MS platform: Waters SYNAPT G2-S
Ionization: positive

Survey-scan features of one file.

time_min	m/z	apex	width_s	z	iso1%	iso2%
4.20	233.079	1.6e3	5	-	-	-
4.20	268.155	1.4e3	6	-	-	-
4.20	240.160	1.3e3	3	-	-	-
4.20	194.116	1.3e3	3	-	-	-
4.20	210.110	8.9e2	5	-	-	-
4.20	385.183	7.9e2	12	-	-	-
4.20	149.060	7.5e2	9	-	-	-
4.20	411.164	7.2e2	4	-	-	-
4.20	171.150	5.2e2	11	-	-	-
4.20	967.705	3.8e2	10	-	-	-
4.20	189.127	3.0e2	16	-	-	-
4.22	665.282	9.5e2	3	-	-	-
4.22	647.269	9.5e2	4	-	-	-
4.22	151.112	8.8e2	6	-	-	-
4.22	290.136	7.3e2	3	-	-	-
4.22	276.196	6.2e2	4	-	-	-
4.22	335.146	3.6e2	13	-	-	-
4.22	175.112	3.2e2	5	-	-	-
4.24	250.144	6.4e2	6	-	-	-
4.25	251.162	2.3e3	7	1	29	-
4.25	371.204	5.6e2	10	-	-	-
4.25	277.143	3.9e2	11	-	-	-
4.25	377.000	3.3e2	9	-	-	-
4.27	372.238	4.2e3	9	1	23	-
4.27	223.094	1.2e3	8	-	-	-
4.27	264.121	1.2e3	4	-	-	-
4.29	173.133	1.9e3	6	1	18	-
4.29	133.102	1.0e3	9	-	-	-
4.29	309.160	6.4e2	6	-	-	-
4.29	175.149	5.4e2	20	-	-	-
4.29	139.039	4.0e2	21	-	-	-
4.31	191.143	3.5e3	7	-	-	-
4.31	423.137	1.3e3	6	-	-	-
4.33	407.167	4.4e3	6	1	20	-
4.33	209.153	1.3e3	6	-	-	-
4.33	301.071	1.1e3	8	-	-	-
4.33	367.175	8.4e2	6	-	-	-
4.33	135.080	6.4e2	5	-	-	-
4.33	109.065	6.1e2	10	-	-	-
4.33	231.138	4.7e2	13	-	-	-
